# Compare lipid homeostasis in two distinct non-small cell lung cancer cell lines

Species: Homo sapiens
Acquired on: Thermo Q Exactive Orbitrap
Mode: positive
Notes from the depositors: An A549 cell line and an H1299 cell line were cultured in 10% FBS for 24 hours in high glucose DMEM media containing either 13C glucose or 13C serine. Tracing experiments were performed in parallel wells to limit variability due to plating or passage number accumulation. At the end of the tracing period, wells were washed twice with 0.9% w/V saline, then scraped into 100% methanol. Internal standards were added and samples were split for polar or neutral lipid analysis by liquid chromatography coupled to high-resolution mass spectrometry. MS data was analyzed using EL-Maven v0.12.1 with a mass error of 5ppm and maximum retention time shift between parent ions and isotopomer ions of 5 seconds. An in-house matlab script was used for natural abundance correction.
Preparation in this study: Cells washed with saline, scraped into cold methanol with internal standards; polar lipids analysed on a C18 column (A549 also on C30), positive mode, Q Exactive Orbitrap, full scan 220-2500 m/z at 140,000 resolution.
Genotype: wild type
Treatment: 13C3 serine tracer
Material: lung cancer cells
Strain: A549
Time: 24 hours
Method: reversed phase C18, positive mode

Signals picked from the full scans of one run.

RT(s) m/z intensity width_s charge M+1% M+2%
922 830.6639 1.7e6 9 1 74 -
922 549.4642 3.8e5 7 1 36 -
922 876.6317 2.8e5 9 - - -
922 676.6638 2.4e5 4 - - -
926 895.7715 2.8e5 55 - - -
927 766.6923 1.3e6 16 - - -
927 383.3667 1.0e6 22 1 33 -
927 1421.9466 7.9e5 11 1 93 48
927 856.6796 7.0e5 9 1 64 78
927 1399.9648 6.9e5 12 1 90 50
927 573.4881 5.5e5 11 1 44 -
927 625.5753 5.3e5 15 1 44 -
927 771.6468 4.9e5 12 1 48 -
927 777.6518 2.8e5 25 1 53 -
927 768.7028 2.7e5 23 - - -
927 369.3366 2.5e5 6 - - -
927 878.6631 2.4e5 10 1 71 -
927 1443.9281 2.4e5 11 1 86 61
928 663.5318 1.2e6 7 1 43 10
928 881.5208 6.6e5 11 1 75 36
928 729.5612 5.9e5 8 1 41 -
928 935.5289 2.7e5 10 1 77 -
928 512.3996 2.4e5 220 - - -
928 759.6455 2.1e5 24 - - -
929 755.6952 2.6e5 18 - - -
929 896.7729 2.1e5 48 - - -
929 890.8171 6.8e5 57 - - -
929 767.6956 6.6e5 17 - - -
929 639.5926 3.9e5 156 - - -
929 705.5175 2.7e5 8 - - -
930 301.2110 3.6e5 188 - - -
932 754.6918 5.0e5 19 - - -
932 244.9538 2.1e5 195 - - -
933 666.5723 7.6e5 190 1 29 -
933 399.2502 2.2e5 233 - - -
934 894.6918 2.4e6 14 1 58 23
934 952.6506 3.4e5 14 1 47 -
934 283.0695 3.0e5 217 - - -
934 772.6946 2.8e5 17 - - -
934 810.6689 2.5e5 99 - - -
934 493.4283 2.1e5 209 - - -
935 868.4173 2.0e6 7 1 41 14
935 329.2422 4.3e5 191 - - -
935 844.3738 2.9e5 5 - - -
935 976.6957 2.9e5 12 1 61 -
935 385.1799 2.5e5 209 - - -
935 620.5748 2.5e5 5 - - -
935 935.8713 2.2e5 43 - - -
935 891.8190 4.9e5 51 - - -
935 679.5853 4.8e5 183 1 58 -
935 423.0636 3.5e5 190 - - -
935 341.1568 2.4e5 228 - - -
935 809.4914 2.2e5 6 - - -
936 796.7385 1.7e6 17 1 63 16
936 430.8878 3.2e5 276 - - -
936 933.8621 2.0e5 82 1 65 -
937 801.6937 7.2e5 17 1 58 18
937 357.1462 4.8e5 187 - - -
937 367.1098 4.6e5 227 - - -
937 371.1618 4.2e5 190 1 29 -
937 411.2460 2.3e5 181 - - -
937 1002.7122 2.2e5 10 1 63 -
937 704.6901 2.1e5 10 - - -
938 647.4583 1.2e6 7 1 47 -
938 847.7561 2.5e5 14 1 58 -
938 726.6960 2.0e5 6 - - -
939 920.7082 1.7e6 12 1 55 -
939 652.6599 5.6e5 8 - - -
940 654.6668 1.7e6 7 1 42 13
940 676.6486 1.0e6 7 1 43 -
940 653.6635 5.4e5 7 - - -
940 675.6451 2.8e5 9 - - -
941 673.5727 1.2e6 10 1 43 -
941 668.6188 9.5e5 12 1 60 -
941 880.6777 2.9e5 8 1 65 101
941 978.6657 2.2e5 11 1 80 -
941 339.2889 2.0e5 11 - - -
942 633.5816 5.1e5 11 1 51 -
942 995.9123 4.3e5 9 1 71 33
942 946.7260 4.3e5 13 1 62 -
942 696.6865 4.0e5 10 1 46 -
944 1447.9632 5.4e5 11 1 92 -
944 1425.9813 5.3e5 11 1 81 39
944 718.6649 3.4e5 10 1 43 -
944 599.5033 2.4e5 11 - - -
945 678.6673 3.1e5 8 1 46 -
946 411.3262 3.3e5 250 - - -
947 397.3105 4.2e5 196 - - -
948 675.6053 4.4e5 20 1 53 -
948 804.7096 2.2e5 43 1 43 -
949 952.8324 7.2e5 68 - - -
949 961.8549 2.4e5 34 1 86 -
949 920.3120 2.4e5 6 1 84 86
949 382.3007 2.2e5 221 - - -
949 648.6564 1.1e6 7 1 48 -
949 688.6491 1.1e6 7 1 42 10
949 666.6651 6.8e5 8 1 40 -
949 646.6499 5.2e5 7 - - -
949 647.6527 4.3e5 7 - - -
949 835.7585 3.0e5 70 - - -
949 965.8680 2.8e5 35 1 62 -
949 1101.6503 2.0e5 14 1 95 72
950 957.7878 3.5e5 31 - - -
950 664.6611 2.5e5 7 - - -
951 659.5992 2.0e5 30 - - -
952 834.7551 5.3e5 56 - - -
952 944.7088 4.6e5 10 1 58 -
952 694.6344 3.8e5 11 1 52 -
952 699.5892 3.6e5 10 - - -
952 1397.9520 3.6e5 10 1 86 46
952 549.4876 3.4e5 12 1 43 -
952 963.8616 2.7e5 31 1 73 -
953 922.7265 1.7e6 11 1 59 29
953 1375.9663 3.4e5 12 1 83 39
953 958.7877 3.2e5 68 - - -
953 839.7120 2.3e5 46 1 57 -
955 956.8384 2.3e5 65 - - -
956 655.4942 2.1e5 113 - - -
957 754.6920 5.4e5 12 1 50 -
957 667.6215 5.4e5 106 - - -
957 860.7110 3.1e5 11 1 56 -
957 549.5603 2.3e5 13 - - -
961 881.8293 2.7e5 28 - - -
962 948.7431 2.6e5 16 - - -
962 1474.9818 2.0e5 11 - - -
963 575.5032 2.6e6 12 1 43 -
963 864.8335 8.7e5 29 - - -
963 874.8055 4.8e5 29 - - -
963 657.6007 4.6e5 112 - - -
963 1419.0070 3.2e5 12 - - -
963 986.8864 3.0e5 104 - - -
963 1404.9907 2.4e5 12 - - -
963 819.5316 2.2e5 5 - - -
963 882.8325 3.2e5 27 - - -
964 1423.9625 1.6e6 13 1 84 43
964 1401.9811 1.4e6 13 1 87 45
964 861.8228 1.3e6 25 1 69 100
964 866.8400 9.5e5 26 - - -
964 860.8192 7.2e5 24 - - -
964 1445.9445 5.1e5 12 1 93 -
964 873.8026 3.9e5 26 - - -
964 1467.9265 3.3e5 12 1 77 43
964 865.7743 2.4e5 25 - - -
965 857.7562 2.2e6 24 1 56 24
965 855.7417 1.7e6 28 - - -
965 867.8433 1.2e6 28 1 76 108
965 875.8699 1.0e6 28 1 66 73
965 879.8831 5.6e5 24 1 55 72
965 880.8259 5.2e5 30 - - -
965 868.7852 5.2e5 26 1 68 -
965 866.7784 4.7e5 25 1 76 -
965 858.8126 4.1e5 24 - - -
965 857.8088 3.8e5 24 - - -
965 883.8963 3.4e5 23 - - -
965 1420.0100 2.7e5 11 1 48 -
965 547.4718 2.4e5 14 - - -
966 871.8565 1.4e6 28 1 66 96
966 875.8092 3.8e5 26 - - -
966 871.7132 2.5e5 26 - - -
967 865.8365 1.3e6 27 - - -
967 859.8163 7.6e5 25 - - -
967 1250.1372 2.3e5 14 1 110 43
968 854.8066 1.3e6 24 1 40 23
968 856.7459 9.4e5 30 - - -
968 876.8109 6.3e5 26 - - -
968 864.7700 3.2e5 25 - - -
969 870.7918 5.5e5 30 1 63 89
969 887.7296 3.6e5 14 1 31 -
969 884.8394 2.4e5 24 - - -
969 883.8363 2.0e5 29 - - -
970 885.9027 2.1e5 24 - - -
971 795.4752 2.4e5 8 1 54 -
971 445.2772 2.4e5 177 - - -
972 886.7263 5.3e5 17 - - -
973 1055.2981 2.1e5 6 1 95 60
974 687.6049 1.2e6 24 1 52 18
974 740.7128 2.8e5 10 1 58 -
975 935.8377 3.3e5 23 - - -
975 945.8718 2.4e5 22 - - -
975 947.8761 2.2e5 18 1 70 -
975 933.8350 2.2e5 23 - - -
975 942.8622 2.1e5 20 - - -
976 937.8481 4.5e5 20 1 72 98
977 699.5986 4.6e5 11 1 48 -
977 927.8131 2.9e5 24 - - -
977 912.7419 2.8e5 13 - - -
977 798.6663 2.6e5 13 1 40 -
978 792.7078 1.1e6 23 1 52 -
978 941.8592 3.2e5 19 - - -
978 1493.9430 3.2e5 13 1 103 -
978 942.7979 2.2e5 16 1 56 -
978 934.8377 2.0e5 18 - - -
979 727.5658 4.1e5 8 1 42 -
979 749.5479 3.7e5 8 1 53 -
979 950.8217 2.0e5 24 1 59 -
980 1427.9968 1.8e6 11 1 86 44
980 601.5194 1.7e6 13 1 45 -
980 1471.9604 5.7e5 12 1 90 53
980 797.6633 4.2e5 19 - - -
980 943.8646 2.7e5 18 - - -
